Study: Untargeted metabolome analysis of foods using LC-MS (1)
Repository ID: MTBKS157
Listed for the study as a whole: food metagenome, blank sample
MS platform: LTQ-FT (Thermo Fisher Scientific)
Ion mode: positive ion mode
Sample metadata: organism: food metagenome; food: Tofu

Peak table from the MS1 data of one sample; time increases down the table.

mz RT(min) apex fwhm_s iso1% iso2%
1005.230 45.32 8.1e6 14 52 18
1035.242 45.36 1.9e6 17 55 18
533.129 45.46 7.0e6 22 27 6
1065.255 45.46 3.0e5 15 58 -
667.297 45.72 5.2e6 17 40 10
450.227 45.72 3.7e5 15 20 -
1269.618 45.77 7.7e5 18 65 27
1107.561 45.77 3.9e5 15 58 22
975.517 45.77 3.9e5 15 54 -
665.282 45.85 1.7e5 19 - -
503.191 45.90 2.3e5 19 26 -
597.145 45.95 2.0e5 38 29 -
1029.252 46.04 5.6e5 18 55 24
633.256 46.04 3.8e5 15 39 -
569.086 46.04 1.8e5 28 29 19
433.113 46.14 1.5e7 24 24 5
865.220 46.14 4.7e6 17 47 14
789.286 46.14 4.1e5 16 53 -
999.244 46.14 3.1e5 24 49 18
1081.704 46.28 8.9e5 21 68 -
1081.452 46.28 5.8e5 18 145 -
865.563 46.28 2.7e5 18 - -
865.763 46.28 2.6e5 18 - -
865.963 46.28 2.1e5 18 - -
973.675 46.36 4.4e6 19 64 -
973.426 46.36 3.9e6 19 104 -
779.141 46.36 3.6e6 19 10 -
779.340 46.36 3.1e6 19 6 -
778.941 46.36 2.8e6 19 26 -
779.540 46.36 2.2e6 19 - -
973.175 46.36 1.8e6 19 - -
778.741 46.36 1.5e6 19 - -
779.740 46.36 1.4e6 19 - -
959.418 46.36 4.5e5 19 67 -
959.170 46.36 3.9e5 19 110 -
767.737 46.36 3.4e5 19 - -
767.937 46.36 3.1e5 19 - -
1297.902 46.36 3.0e5 14 - -
767.538 46.36 2.8e5 19 25 -
768.138 46.36 2.2e5 19 - -
567.135 46.44 2.3e5 43 28 -
1253.622 46.44 2.2e5 19 - -
521.130 46.51 2.2e5 24 27 -
664.313 46.59 3.2e5 15 75 -
1004.792 46.83 4.4e5 17 - -
1004.542 46.83 3.7e5 17 93 -
1005.292 46.83 2.2e5 17 - -
1267.637 46.83 2.1e5 21 69 -
1339.393 46.83 2.0e5 17 - -
639.156 46.96 1.1e6 21 31 7
656.184 46.96 2.1e5 21 - -
903.573 47.03 3.3e5 19 - -
903.775 47.03 3.0e5 19 - -
903.374 47.03 2.6e5 19 - -
904.175 47.03 2.1e5 14 - -
969.677 47.11 1.5e7 19 65 -
969.429 47.11 1.3e7 19 100 -
775.942 47.11 1.2e7 19 9 -
776.142 47.11 1.0e7 19 5 -
775.743 47.11 9.4e6 19 26 -
776.342 47.11 7.3e6 19 3 -
969.179 47.11 6.4e6 19 - -
775.543 47.11 4.8e6 19 - -
776.542 47.11 4.4e6 19 2 -
955.423 47.11 1.4e6 19 64 -
955.173 47.11 1.2e6 24 105 -
764.539 47.11 8.9e5 24 12 -
764.338 47.11 8.9e5 24 21 -
764.739 47.11 8.6e5 24 - -
764.939 47.11 7.0e5 19 - -
1291.909 47.11 6.4e5 19 196 -
954.922 47.11 6.2e5 27 - -
1293.573 47.11 5.9e5 19 - -
765.138 47.11 4.1e5 19 - -
764.138 47.11 3.9e5 19 - -
1293.907 47.11 3.3e5 29 - -
1129.718 47.11 2.7e5 19 - -
503.119 47.11 2.5e5 22 23 -
1121.972 47.11 2.3e5 15 - -
903.975 47.11 2.1e5 19 - -
457.208 47.11 2.1e5 24 19 -
1128.959 47.11 1.8e5 19 150 -
665.283 47.20 2.8e6 25 39 9
1001.946 47.20 3.5e5 20 81 -
801.758 47.20 3.4e5 20 - -
801.958 47.20 3.3e5 20 - -
1001.698 47.20 3.3e5 20 99 -
801.559 47.20 3.2e5 20 17 -
802.156 47.20 2.2e5 20 - -
968.920 47.20 1.8e5 27 - -
435.129 47.28 1.9e5 19 - -
681.168 47.44 4.3e5 20 34 9
656.184 47.44 2.3e5 20 34 -
1195.577 47.57 2.6e5 16 64 24
609.146 47.62 1.2e6 29 31 8
626.172 47.62 2.5e5 53 31 8
392.228 47.70 2.4e5 16 21 -
1107.561 47.74 7.6e5 18 62 22
945.506 47.74 2.4e5 18 53 19
526.219 47.85 3.7e5 22 31 6
1137.572 47.92 1.0e6 17 58 23
435.129 47.92 2.1e5 17 24 -
798.558 47.99 1.5e6 19 11 -
997.948 47.99 1.4e6 19 68 -
798.759 47.99 1.2e6 19 6 -
997.699 47.99 1.1e6 19 112 -
798.359 47.99 1.1e6 19 28 -
798.959 47.99 8.4e5 19 - -
798.159 47.99 5.5e5 19 - -
799.159 47.99 5.4e5 19 - -
997.449 47.99 5.0e5 19 - -
965.174 48.08 7.2e5 19 62 -
964.922 48.08 5.9e5 19 111 -
964.673 48.08 3.2e5 15 - -
1253.621 48.08 2.3e5 19 59 24
975.518 48.23 1.9e5 41 46 -
727.898 48.30 8.3e5 17 82 -
597.285 48.30 6.0e5 20 69 -
1121.574 48.30 4.4e5 20 58 23
535.109 48.37 1.7e5 18 26 -
579.134 48.43 6.3e5 27 28 6
1107.561 48.48 2.8e5 20 60 24
440.249 48.53 2.0e6 15 23 4
862.465 48.53 1.4e6 15 42 12
845.438 48.53 5.1e5 15 41 14
717.318 48.53 2.6e5 15 35 -
459.129 48.63 1.4e6 17 27 5
1237.624 48.68 4.1e5 17 63 25
975.516 48.97 1.3e6 16 54 18
656.315 48.97 9.7e5 16 69 -
1311.622 48.97 7.6e5 16 72 30
899.431 48.97 3.9e5 16 57 18
639.156 49.01 3.0e5 41 31 15
656.182 49.01 2.6e5 29 - -
489.139 49.07 3.0e5 15 26 4
433.097 49.07 2.8e5 22 18 4
415.087 49.07 2.2e5 22 18 -
1107.560 49.21 1.6e6 19 59 22
685.318 49.21 2.9e5 13 69 -
614.059 49.29 2.0e5 34 34 -
519.112 49.43 3.2e7 23 26 6
1037.221 49.43 5.3e6 21 53 19
1091.140 49.43 1.7e5 21 47 24
1127.253 49.60 4.8e5 32 58 22
1323.628 49.60 2.4e5 14 70 -
1295.631 49.60 2.0e5 14 65 28
609.146 49.64 2.8e5 22 30 7
626.172 49.64 1.9e5 18 - -
433.098 49.64 1.8e5 21 19 -
1122.031 49.91 2.4e5 15 128 -
1091.564 49.98 7.0e5 20 58 23
1253.622 49.98 2.5e5 19 66 25
994.431 50.14 1.7e6 20 59 19
1037.220 50.14 2.6e5 20 53 -
743.348 50.14 2.5e5 18 38 10
579.134 50.23 1.8e5 42 31 7
624.306 50.28 7.0e5 15 67 -
1247.610 50.28 2.3e5 15 74 -
639.155 50.35 2.7e5 21 32 7
478.228 50.45 5.2e5 17 24 4
443.191 50.45 3.8e5 17 22 5
1251.637 50.59 5.5e5 16 66 28
943.525 50.59 2.1e5 16 53 -
521.129 50.77 5.9e5 20 29 6
609.145 50.81 4.1e5 34 30 8
975.518 51.04 6.1e5 19 55 19
677.320 51.04 2.1e5 19 73 -
1353.634 51.09 8.8e5 15 81 31
1107.560 51.09 8.8e5 24 59 22
1149.572 51.09 4.9e5 17 63 22
813.464 51.09 3.2e5 17 49 13
1354.137 51.09 2.4e5 13 42 -
992.417 51.09 2.2e5 17 61 21
575.288 51.09 1.8e5 17 58 -
623.298 51.13 1.9e6 15 67 -
1245.593 51.13 7.3e5 15 68 27
1121.575 51.17 1.9e5 20 54 -
579.134 51.24 1.9e5 42 31 7
978.918 51.32 2.6e5 18 73 -
978.668 51.32 2.1e5 18 113 -
1221.628 51.38 2.0e5 22 66 25
667.306 51.38 1.9e5 18 71 -
1091.565 51.46 2.3e5 39 59 22
1215.580 51.58 3.2e5 14 66 29
608.293 51.58 1.9e5 14 60 -
945.506 51.62 8.6e5 18 51 17
706.323 51.62 5.3e5 26 76 -
943.526 51.62 3.6e5 18 50 -
1337.640 51.66 5.8e5 22 73 32
1121.573 51.73 6.4e5 15 58 28
991.513 51.76 6.9e5 15 55 20
1105.576 51.80 7.0e5 17 62 -
624.305 51.80 2.9e5 24 68 -
959.522 51.80 1.9e5 20 51 18
623.299 51.98 6.2e5 14 65 -
1245.594 51.98 2.2e5 14 67 -
542.272 51.98 1.8e5 16 61 -
649.287 52.01 2.5e5 20 36 27
647.271 52.01 1.8e5 16 41 -
1300.114 52.05 2.2e5 12 80 -
975.520 52.14 3.0e6 15 54 18
1353.633 52.14 2.9e6 19 86 31
677.320 52.14 2.6e6 19 71 -
1354.132 52.14 1.5e6 15 168 -
1107.568 52.14 3.1e5 36 59 22
379.124 52.14 2.9e5 19 16 -
974.918 52.25 7.9e5 20 23 -
974.669 52.25 6.9e5 20 100 -
666.299 52.25 3.4e5 20 67 -
974.416 52.25 2.8e5 20 - -
915.498 52.33 2.5e5 18 52 16
959.520 52.86 8.7e5 19 54 19
669.322 52.86 7.6e5 21 68 -
1337.641 52.86 4.4e5 19 83 32
651.302 52.97 3.9e5 20 40 12
666.299 53.06 2.1e5 18 67 -
706.322 53.13 1.5e6 15 74 -
991.512 53.13 2.5e5 29 53 19
1395.647 53.41 2.8e5 19 72 33
475.124 53.46 1.7e6 19 26 6
485.144 53.46 1.7e5 16 29 4
829.459 53.51 4.4e5 18 47 13
1091.562 53.55 2.7e6 24 60 21
1191.582 53.58 6.4e5 18 68 25
945.506 53.58 3.7e5 24 51 19
813.465 53.58 2.5e5 21 50 14
698.325 53.63 3.7e5 15 76 -
649.287 53.91 6.0e5 20 39 -
975.515 53.98 7.8e5 20 54 20
645.311 54.01 2.8e5 14 66 -
651.302 54.19 6.5e5 17 40 10
973.500 54.26 3.1e5 19 54 -
959.520 54.32 1.5e6 16 53 18
813.464 54.56 1.3e6 22 46 13
596.293 54.56 9.5e5 19 62 -
1191.581 54.63 1.5e6 19 69 24
1192.081 54.63 4.1e5 17 37 -
1075.570 54.68 1.4e6 20 60 22
945.507 54.68 1.9e5 29 52 17
1293.613 54.74 3.3e5 16 132 -
1395.645 54.78 1.1e6 19 88 32
1107.559 54.83 1.7e6 19 59 23
975.517 54.83 1.0e6 19 55 -
1396.146 54.83 5.9e5 15 160 -
706.838 54.83 3.0e5 19 64 -
289.092 54.83 2.3e5 19 - -
1177.583 54.94 5.3e5 29 112 -
649.288 55.00 1.9e5 19 36 -
959.520 55.07 1.0e7 18 53 18
941.512 55.07 4.3e5 15 55 21
471.259 55.07 2.4e5 18 56 -
631.277 55.07 1.9e5 18 33 -
644.304 55.18 1.9e5 18 74 -
991.512 55.22 2.4e5 17 57 19
975.516 55.26 1.8e6 20 54 19
1107.559 55.26 1.7e6 23 62 22
1395.644 55.26 1.1e6 20 84 33
1396.146 55.26 5.0e5 17 191 -
929.512 55.26 2.7e5 17 49 17
698.325 55.31 6.0e5 20 73 -
289.092 55.31 3.4e5 17 13 -
783.452 55.38 3.8e5 20 44 12
581.288 55.38 2.1e5 20 74 -
1278.607 55.38 1.9e5 16 130 -
1161.571 55.43 2.8e5 20 67 26
415.123 55.43 2.6e5 22 20 4
690.327 55.62 2.0e5 18 69 -
973.502 55.65 1.7e5 17 51 -
1091.565 55.69 5.4e5 19 59 21
813.462 55.69 1.9e5 19 48 13
1075.570 55.71 1.7e5 18 56 47
1033.522 55.81 1.4e6 20 54 19
727.327 55.89 5.3e6 16 76 -
991.513 55.89 8.7e5 16 54 18
1123.555 55.89 3.7e5 16 60 23
1453.655 55.94 4.6e5 14 87 35
255.065 56.05 1.5e6 22 17 2
959.519 56.09 6.4e5 18 56 -
1379.650 56.09 2.2e5 20 77 32
616.309 56.17 4.9e5 17 64 -
1231.613 56.17 3.2e5 17 71 49
633.292 56.25 9.7e5 17 37 10
929.511 56.25 9.4e5 21 55 19
1162.580 56.29 2.9e5 16 129 -
975.515 56.33 4.4e6 20 54 19
698.324 56.33 2.9e6 20 72 -
1395.645 56.33 2.0e6 20 92 33
1396.147 56.33 1.2e6 20 160 -
421.134 56.33 3.8e5 20 20 -
1107.520 56.41 2.2e6 20 65 23
554.762 56.41 2.6e5 18 35 -
719.331 56.49 1.3e6 19 78 -
1017.527 56.58 6.1e5 18 60 19
973.501 56.65 4.3e5 25 52 -
957.506 56.83 1.2e6 18 52 -
727.842 56.87 2.5e5 16 75 -
1437.657 56.92 2.5e5 14 85 38
285.076 57.03 4.3e5 19 15 -
813.464 57.09 9.1e5 18 48 15
959.520 57.14 1.5e6 20 53 17
690.327 57.14 8.8e5 22 77 -
1379.651 57.14 3.4e5 18 87 33
1380.153 57.14 1.8e5 18 167 -
1091.565 57.14 1.7e5 20 61 21
1231.612 57.44 8.9e5 16 69 -
1105.500 57.44 6.0e5 19 65 24
616.309 57.49 1.4e6 16 66 -
1085.555 57.54 2.1e5 16 106 -
1086.547 57.78 4.1e5 18 120 -
957.507 57.83 7.6e6 20 55 19
1335.626 57.83 2.7e5 26 122 -
1437.659 57.89 8.3e5 16 84 36
1188.578 57.89 5.4e5 16 138 -
463.145 57.89 2.4e5 18 26 -
1438.166 57.89 2.0e5 14 50 -
783.453 57.97 2.1e5 18 42 12
1233.592 58.08 1.1e6 21 70 25
646.302 58.08 5.9e5 18 68 -
1234.093 58.08 3.0e5 14 39 -
945.505 58.13 9.1e5 21 51 17
813.464 58.13 6.6e5 19 47 14
501.139 58.19 2.8e5 20 28 6
871.469 58.24 5.1e5 20 48 15
929.511 58.34 2.4e5 20 50 17
675.322 58.34 2.3e5 18 64 -
1201.603 58.41 2.2e5 14 71 -
659.309 58.45 1.9e5 15 68 -
915.496 58.59 2.7e5 17 50 18
960.524 58.63 4.8e5 45 32 9
1059.539 58.73 6.0e5 19 59 22
617.405 58.87 2.1e5 17 41 10
1203.580 58.98 2.3e5 17 67 24
915.497 59.01 2.5e5 17 53 15
783.452 59.01 2.3e5 17 46 13
1085.554 59.06 5.8e5 19 62 23
1233.590 59.16 1.7e6 19 73 25
617.298 59.16 1.1e6 19 70 -
1234.092 59.16 7.1e5 14 171 -
421.134 59.16 2.0e5 19 16 -
813.464 59.19 2.2e6 19 47 14
945.506 59.19 3.4e5 22 54 16
1071.541 59.23 3.0e5 16 107 -
927.496 59.29 1.5e6 22 53 18
687.322 59.29 1.8e5 19 75 -
973.499 59.58 1.1e6 16 53 -
727.843 59.73 5.8e5 38 73 -
719.330 59.77 3.0e6 30 71 -
720.835 59.77 3.3e5 30 - -
1446.166 59.77 2.2e5 30 - -
1447.671 59.77 2.0e5 28 - -
1437.653 59.81 9.5e6 27 103 34
1438.155 59.81 7.9e6 23 124 -
331.102 59.81 6.5e5 30 - -
1276.105 59.81 2.7e5 23 125 -
975.513 59.86 6.3e6 30 55 18
504.171 59.86 4.0e5 27 27 -
1275.602 59.86 3.8e5 20 89 21
1357.128 59.86 2.0e5 34 48 -
1107.558 59.90 1.6e6 30 59 23
720.333 59.95 9.5e5 30 10 -
1446.670 60.00 3.5e5 30 - -
1447.174 60.00 3.0e5 30 - -
973.501 60.07 6.7e5 16 52 -
1320.619 60.07 3.8e5 16 138 -
602.293 60.11 1.9e5 15 69 -
783.452 60.16 4.6e5 15 48 14
1203.580 60.16 2.1e5 17 65 31
811.448 60.21 4.0e5 18 47 -
1422.166 60.71 2.1e6 16 125 -
813.463 60.71 6.3e5 49 47 16
1430.169 60.71 1.7e5 33 129 -
959.519 60.74 3.3e6 27 51 18
1421.664 60.74 2.5e6 19 102 39
711.333 60.74 1.4e6 24 77 -
1091.564 60.74 8.7e5 27 60 22
504.171 60.74 2.3e5 27 28 -
1414.660 60.78 4.5e5 19 149 -
331.102 60.78 4.4e5 27 14 -
631.276 60.83 7.2e5 16 36 8
945.505 60.83 4.0e5 25 51 16
704.325 60.83 2.5e5 20 72 -
1407.651 60.83 1.9e5 22 102 -
1252.603 60.88 2.6e5 16 140 -
1083.539 60.93 7.5e5 19 61 24
957.506 61.09 1.4e6 15 53 -
1275.603 61.13 5.9e5 15 69 29
943.490 61.27 1.8e5 18 54 -
1045.522 61.31 5.9e5 16 57 20
973.500 61.31 3.2e5 20 50 -
687.321 61.39 3.8e5 21 75 -
348.274 61.53 2.1e5 34 18 3
1083.537 61.67 3.2e5 22 62 -
957.505 61.74 4.1e5 17 55 -
1085.551 61.84 4.8e5 21 57 25
929.511 62.01 9.8e5 20 53 17
696.327 62.01 5.2e5 20 71 -
1391.650 62.01 3.9e5 20 96 34
783.452 62.01 3.6e5 20 46 12
1392.149 62.01 3.0e5 15 126 -
1061.554 62.01 2.4e5 20 59 20
